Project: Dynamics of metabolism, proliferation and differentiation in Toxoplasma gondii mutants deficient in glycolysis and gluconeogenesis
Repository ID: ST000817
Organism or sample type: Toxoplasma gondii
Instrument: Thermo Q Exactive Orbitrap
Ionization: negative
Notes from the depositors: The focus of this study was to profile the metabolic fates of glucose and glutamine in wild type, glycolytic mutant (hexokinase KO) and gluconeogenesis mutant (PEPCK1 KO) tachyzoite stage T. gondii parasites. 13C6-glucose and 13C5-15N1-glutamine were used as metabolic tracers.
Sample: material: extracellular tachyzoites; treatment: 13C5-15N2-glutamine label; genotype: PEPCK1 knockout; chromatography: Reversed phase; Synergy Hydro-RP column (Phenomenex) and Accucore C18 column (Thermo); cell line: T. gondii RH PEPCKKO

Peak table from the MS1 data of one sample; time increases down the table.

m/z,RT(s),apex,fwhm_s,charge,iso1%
602.302,857,7.7e4,5,-,-
680.319,858,7.1e4,5,-,-
181.086,858,7.9e4,22,-,-
465.137,858,7.3e4,4,-,-
464.315,859,1.0e5,15,-,-
383.242,859,2.3e5,4,-,-
464.278,859,1.8e5,3,1,24
583.290,859,1.4e5,7,1,44
477.282,859,1.3e5,4,-,-
632.319,859,1.2e5,5,-,-
646.290,859,1.1e5,5,-,-
554.302,859,1.0e5,5,-,-
724.306,859,9.0e4,4,-,-
351.231,860,1.4e5,3,-,-
189.076,860,6.5e4,19,-,-
656.319,860,3.2e5,4,1,34
373.213,860,6.2e4,4,-,-
545.970,860,6.5e4,16,-,-
599.321,861,6.4e4,15,-,-
209.045,862,6.1e4,24,-,-
447.300,863,1.5e5,5,-,-
215.009,864,1.4e5,2,-,-
269.064,864,8.8e4,3,-,-
594.282,865,7.5e4,4,-,-
308.916,865,7.4e4,6,-,-
381.226,865,1.7e5,4,1,23
374.907,865,1.1e5,60,-,-
600.309,865,1.5e5,4,1,42
643.289,865,8.6e4,7,-,-
295.228,866,1.5e5,6,-,-
349.215,866,1.5e5,4,-,-
229.108,866,7.0e4,19,-,-
580.266,867,1.2e5,7,-,-
221.154,867,6.8e4,4,-,-
384.268,867,1.4e5,6,-,-
580.299,867,6.2e4,5,-,-
215.092,868,9.8e4,18,-,-
209.081,868,6.6e4,26,-,-
687.276,868,7.1e4,5,-,-
285.207,869,2.2e5,5,-,-
554.302,869,7.1e4,7,-,-
383.328,869,1.4e5,4,1,28
171.026,869,3.0e5,80,-,-
384.935,869,1.6e5,53,-,-
442.894,870,7.3e4,33,-,-
557.098,870,6.9e4,7,-,-
552.331,871,2.2e5,5,1,43
351.231,871,1.1e5,4,-,-
182.874,871,8.3e4,26,-,-
383.242,871,1.5e5,4,1,20
838.483,871,1.3e5,44,-,-
502.294,872,1.3e5,5,1,35
452.923,873,8.8e4,44,-,-
645.305,873,2.9e5,6,1,41
682.334,873,1.1e5,4,1,52
283.153,873,9.9e4,4,-,-
925.663,873,7.4e4,19,-,-
604.318,874,1.1e5,4,-,-
691.456,874,1.0e5,24,-,-
722.506,874,9.2e4,14,-,-
748.522,874,6.6e4,5,-,-
328.119,874,9.2e4,3,-,-
241.181,875,1.2e5,5,-,-
621.111,876,1.1e5,5,-,-
572.300,876,7.7e4,7,-,-
238.931,876,2.6e5,117,-,-
839.486,876,7.2e4,29,-,-
298.887,876,6.2e4,51,-,-
552.274,877,3.5e5,3,1,27
452.278,877,1.8e5,3,1,25
756.480,877,1.0e5,22,-,-
393.172,877,8.8e4,53,-,-
798.526,877,6.2e4,24,-,-
222.077,878,1.4e5,3,-,-
860.693,878,1.0e5,42,-,-
558.333,878,6.9e4,14,-,-
371.245,878,1.0e5,3,-,-
557.098,878,7.8e4,6,-,-
437.268,878,7.6e4,40,-,-
236.105,878,7.4e4,34,-,-
745.503,878,6.9e4,34,-,-
350.982,878,6.9e4,7,-,-
628.408,878,2.3e5,1,-,-
569.366,878,1.3e5,14,-,-
796.512,878,1.1e5,42,-,-
483.273,878,7.9e4,30,-,-
811.531,878,6.8e4,23,-,-
432.973,878,6.3e4,3,-,-
144.991,878,6.0e4,19,-,-
485.283,879,2.6e5,47,-,-
771.497,879,1.9e5,44,1,31
721.503,879,1.9e5,56,-,-
325.104,879,6.9e4,2,-,-
785.515,879,1.1e5,29,-,-
409.344,879,8.8e4,5,-,-
212.999,879,6.5e4,7,-,-
594.378,879,9.4e4,7,-,-
847.647,879,7.7e4,22,-,-
394.976,879,7.2e4,20,-,-
199.133,880,1.1e5,24,-,-
383.223,880,7.5e4,3,-,-
253.144,880,7.1e4,17,-,-
856.607,880,7.1e4,10,-,-
199.060,880,1.3e5,27,-,-
636.350,880,7.4e4,20,-,-
201.076,880,1.7e5,15,-,-
432.240,880,1.2e5,3,-,-
247.809,880,9.8e4,5,-,-
774.482,880,9.1e4,32,-,-
278.148,880,8.5e4,19,-,-
762.465,880,7.4e4,27,-,-
303.145,880,6.1e4,7,-,-
526.294,881,1.5e5,4,-,-
596.261,881,9.5e4,4,-,-
296.890,881,9.3e4,84,-,-
362.942,881,7.3e4,12,-,-
592.183,881,1.0e5,3,-,-
229.180,882,1.6e5,7,-,-
366.935,882,9.4e4,11,-,-
376.964,882,1.4e5,11,-,-
810.529,882,1.2e5,37,-,-
607.232,882,1.1e5,2,-,-
570.327,882,6.5e4,4,-,-
374.967,883,2.3e5,10,-,-
364.938,883,1.2e5,12,-,-
658.334,883,8.6e4,7,-,-
372.970,883,1.5e5,8,-,-
695.393,883,6.6e4,9,-,-
580.318,884,1.1e5,5,-,-
328.119,884,6.7e4,4,-,-
369.207,885,1.1e5,4,-,-
617.376,885,1.8e5,2,-,-
761.470,886,8.8e4,25,-,-
309.207,886,1.6e5,4,-,-
481.258,887,6.6e4,8,-,-
527.338,887,6.4e4,2,-,-
272.129,887,9.1e4,3,-,-
805.580,887,1.2e5,38,-,-
283.191,887,1.0e5,20,-,-
502.294,887,1.5e5,4,1,33
297.206,887,7.2e4,3,-,-
362.184,887,6.7e4,4,-,-
223.097,887,6.2e4,4,-,-
269.176,888,6.4e4,10,-,-
207.102,888,1.6e5,4,-,-
786.527,888,7.1e4,39,1,70
804.576,889,2.6e5,46,-,-
481.332,889,2.4e5,9,1,38
622.308,889,1.6e5,6,-,-
778.560,889,1.3e5,48,1,49
747.519,889,1.3e5,3,-,-
691.511,889,1.1e5,35,-,-
717.472,889,7.7e4,38,-,-
806.587,889,7.2e4,26,-,-
745.557,889,6.4e4,5,-,-
859.689,889,2.1e5,41,-,-
833.611,889,1.9e5,47,1,41
831.659,889,1.1e5,33,-,-
170.089,889,7.8e4,102,-,-
830.592,889,2.2e5,37,-,-
374.328,889,1.8e5,11,-,-
554.289,889,1.6e5,3,-,-
818.592,889,9.1e4,14,-,-
773.534,889,7.0e4,6,-,-
520.267,889,7.0e4,5,-,-
509.289,890,1.4e5,25,-,-
367.136,890,1.0e5,24,-,-
537.257,890,9.9e4,4,-,-
381.114,890,6.7e4,6,-,-
153.055,890,1.7e5,298,-,-
503.342,890,9.8e4,6,-,-
527.338,890,9.1e4,3,-,-
639.276,890,7.0e4,6,-,-
303.145,890,6.6e4,11,-,-
776.454,890,2.0e5,4,1,45
617.376,890,1.9e5,1,1,46
666.417,890,1.3e5,3,1,44
682.257,890,9.4e4,4,-,-
695.393,890,9.3e4,1,-,-
492.310,890,6.2e4,9,-,-
822.578,890,6.1e4,21,-,-
614.269,890,2.7e5,4,1,25
572.292,890,1.7e5,10,-,-
396.241,890,1.6e5,5,-,-
604.240,890,1.5e5,3,-,-
463.226,890,1.5e5,5,-,-
798.436,890,1.2e5,4,-,-
538.250,890,1.1e5,4,-,-
585.293,891,8.5e4,4,-,-
486.286,891,7.8e4,45,-,-
434.249,891,3.1e5,4,1,40
349.233,891,2.6e5,4,1,21
225.149,891,9.0e4,3,-,-
281.248,891,8.3e4,5,-,-
412.229,891,6.4e4,4,-,-
616.326,891,3.2e5,5,-,-
387.206,891,1.7e5,4,-,-
163.039,891,1.0e5,24,-,-
386.213,892,8.0e4,4,-,-
299.223,892,1.5e5,5,-,-
434.131,892,1.4e5,16,-,-
470.179,892,1.4e5,6,-,-
617.329,892,1.2e5,4,-,-
663.481,892,1.0e5,11,-,-
530.302,892,9.7e4,6,-,-
471.180,892,7.2e4,3,-,-
539.156,892,6.6e4,3,-,-
645.305,892,6.5e4,9,-,-
555.195,892,6.4e4,6,-,-
173.023,892,6.2e4,2,-,-
606.297,892,6.1e4,3,-,-
617.376,892,1.9e5,2,-,-
666.417,892,1.2e5,2,-,-
625.336,892,9.2e4,10,-,-
410.926,892,8.8e4,18,-,-
619.376,892,6.4e4,1,-,-
300.124,892,6.2e4,3,-,-
629.408,892,1.1e5,2,-,-
640.383,892,6.7e4,4,-,-
584.172,893,8.7e4,5,-,-
506.156,893,1.1e5,5,-,-
528.310,894,1.2e5,4,1,39
228.902,894,6.3e4,17,-,-
541.333,894,1.7e5,6,-,-
357.108,894,2.5e5,26,-,-
608.318,894,1.1e5,6,-,-
502.149,894,7.6e4,3,-,-
247.072,895,1.2e5,5,-,-
607.232,895,1.8e5,3,1,35
618.299,895,6.1e4,7,-,-
408.929,895,1.0e5,16,-,-
831.596,896,1.4e5,24,-,-
483.273,896,7.0e4,3,-,-
425.096,896,8.1e4,13,-,-
501.116,896,2.1e5,20,-,-
617.295,896,1.6e5,13,-,-
173.045,896,6.0e4,10,-,-
311.222,897,2.0e5,17,-,-
595.313,898,1.0e5,11,-,-
719.227,898,6.7e4,3,-,-
263.165,898,6.1e4,4,-,-
614.361,899,1.6e5,3,1,33
134.048,899,7.3e4,7,-,-
262.840,900,1.0e5,3,-,-
614.269,900,1.0e5,4,-,-
266.834,900,1.0e5,3,-,-
381.264,900,1.4e5,30,-,-
235.161,900,8.8e4,3,-,-
247.170,901,1.9e5,5,-,-
264.837,901,1.5e5,3,-,-
221.154,901,8.3e4,5,-,-
423.295,901,6.3e4,7,-,-
314.968,901,2.5e5,3,-,-
428.961,901,2.4e5,2,-,-
426.964,901,2.2e5,2,-,-
697.373,901,1.7e5,1,1,43
732.545,901,9.8e4,7,-,-
397.987,901,9.3e4,3,-,-
350.944,901,9.2e4,3,-,-
569.103,901,8.5e4,11,-,-
530.967,901,7.4e4,6,-,-
316.964,901,6.7e4,2,-,-
430.958,901,6.5e4,3,-,-
312.971,901,2.5e5,3,-,-
419.283,901,2.4e5,23,-,-
360.973,901,1.8e5,2,-,-
358.976,901,1.7e5,3,-,-
333.135,901,1.3e5,14,-,-
416.338,901,1.1e5,3,-,-
267.144,901,1.0e5,17,-,-
399.984,901,9.1e4,3,-,-
631.424,901,8.2e4,15,-,-
437.268,901,7.0e4,1,-,-
299.222,901,6.7e4,2,-,-
371.236,902,1.3e5,28,-,-
406.309,902,9.0e4,2,-,-
621.353,902,7.9e4,3,-,-
798.526,902,6.1e4,4,-,-
323.106,902,6.1e4,8,-,-
847.646,903,6.0e4,5,-,-
185.962,903,7.0e4,20,-,-
186.113,904,8.3e4,5,-,-
341.233,904,7.0e4,7,-,-
447.256,904,2.8e5,2,-,-
370.243,904,8.9e4,17,-,-
631.423,904,6.6e4,2,-,-
277.942,904,6.3e4,3,-,-
247.082,904,6.2e4,4,-,-
577.345,905,2.5e5,6,-,-
626.385,905,2.1e5,5,-,-
587.374,905,1.7e5,6,1,41
472.139,905,9.8e4,20,-,-
630.386,906,1.2e5,26,-,-
491.087,906,1.1e5,20,-,-
209.081,906,6.7e4,10,-,-
629.384,906,2.5e5,30,-,-
423.099,906,1.9e5,23,-,-
619.355,906,1.4e5,27,-,-
284.114,906,8.7e4,2,-,-
698.375,906,6.7e4,2,-,-
404.151,907,2.3e5,36,-,-
668.393,907,1.3e5,25,-,-
595.967,907,1.2e5,13,-,-
578.348,907,1.0e5,6,-,-
655.361,907,8.1e4,4,-,-
600.370,907,7.1e4,6,-,-
809.506,907,6.1e4,8,-,-
579.342,907,9.8e4,8,-,-
325.275,907,1.8e5,8,1,25
551.329,907,9.4e4,8,-,-
184.915,907,7.7e4,5,-,-
561.358,907,6.9e4,6,-,-
267.196,907,6.1e4,10,-,-
287.971,908,8.4e4,8,-,-
253.144,908,7.1e4,9,-,-
541.333,909,2.5e5,9,-,-
361.998,909,2.2e5,8,-,-
530.303,909,1.6e5,10,-,-
608.318,909,1.2e5,9,-,-
703.325,909,6.4e4,5,-,-
635.337,909,2.4e5,9,-,-
596.335,909,2.3e5,4,1,37
626.303,909,8.4e4,9,-,-
770.309,909,7.2e4,10,-,-
443.244,909,6.3e4,3,-,-
365.231,909,6.8e4,5,-,-
504.271,910,3.3e5,7,1,24
624.305,910,3.1e5,9,-,-
559.318,910,1.4e5,6,-,-
616.362,910,1.2e5,6,-,-
506.325,910,1.0e5,3,-,-
583.337,910,1.0e5,7,-,-
614.275,910,7.8e4,4,-,-
280.983,910,7.6e4,6,-,-
532.299,910,6.1e4,5,-,-
617.377,910,6.0e4,2,-,-
692.292,910,8.9e4,10,-,-
638.277,910,8.7e4,10,-,-
673.345,910,6.9e4,3,-,-
230.155,910,2.7e5,3,-,-
350.195,910,1.3e5,3,-,-
764.545,910,1.2e5,3,1,59
494.242,910,1.2e5,6,-,-
572.258,910,8.3e4,3,-,-
636.340,910,6.2e4,2,-,-
301.155,911,2.2e5,4,-,-
605.358,911,2.2e5,9,1,39
702.322,911,2.0e5,10,-,-
577.467,911,1.8e5,4,-,-
289.202,911,1.6e5,4,-,-
381.276,911,1.4e5,16,-,-
819.505,911,1.3e5,8,-,-
369.142,911,1.0e5,5,-,-
326.119,911,7.7e4,3,-,-
578.470,911,1.2e5,3,-,-
303.152,911,9.9e4,3,-,-
279.173,911,8.8e4,3,-,-
563.339,911,7.3e4,4,-,-
343.122,912,1.3e5,3,-,-
438.300,912,9.7e4,7,-,-
734.444,912,8.8e4,5,-,-
447.159,912,7.6e4,3,-,-
620.357,912,6.5e4,6,-,-
631.423,912,6.4e4,3,-,-
558.314,912,3.2e5,9,-,-
132.922,912,2.3e5,10,-,-
152.034,912,6.7e4,4,-,-
299.259,913,3.0e5,7,1,24
818.501,913,2.8e5,9,-,-
669.396,913,8.1e4,5,-,-
367.245,913,8.0e4,7,-,-
186.084,913,1.3e5,30,-,-
625.309,913,9.2e4,6,-,-
191.034,913,8.7e4,2,-,-
202.965,913,8.2e4,6,-,-
639.365,913,7.2e4,1,-,-
406.309,913,9.5e4,3,-,-
448.259,913,6.9e4,5,-,-
315.171,914,1.5e5,3,-,-
617.376,914,7.0e4,4,-,-
506.324,914,6.8e4,2,-,-
416.338,914,1.4e5,3,-,-
413.070,914,6.5e4,1,-,-
346.145,915,1.2e5,4,-,-
190.928,915,7.3e4,6,-,-
773.370,915,6.3e4,10,-,-
213.149,916,7.0e4,9,-,-
356.150,916,6.9e4,3,-,-
429.193,918,1.3e5,4,-,-
132.922,918,2.8e5,6,-,-
356.115,918,1.6e5,11,-,-
397.182,918,1.2e5,3,-,-
472.139,918,8.5e4,11,-,-
374.906,918,6.9e4,11,-,-
120.995,918,8.7e4,2,-,-
141.966,918,7.8e4,13,-,-
452.923,918,6.4e4,3,-,-
437.071,919,6.8e4,6,-,-
209.081,919,6.7e4,6,-,-
341.233,919,6.1e4,6,-,-
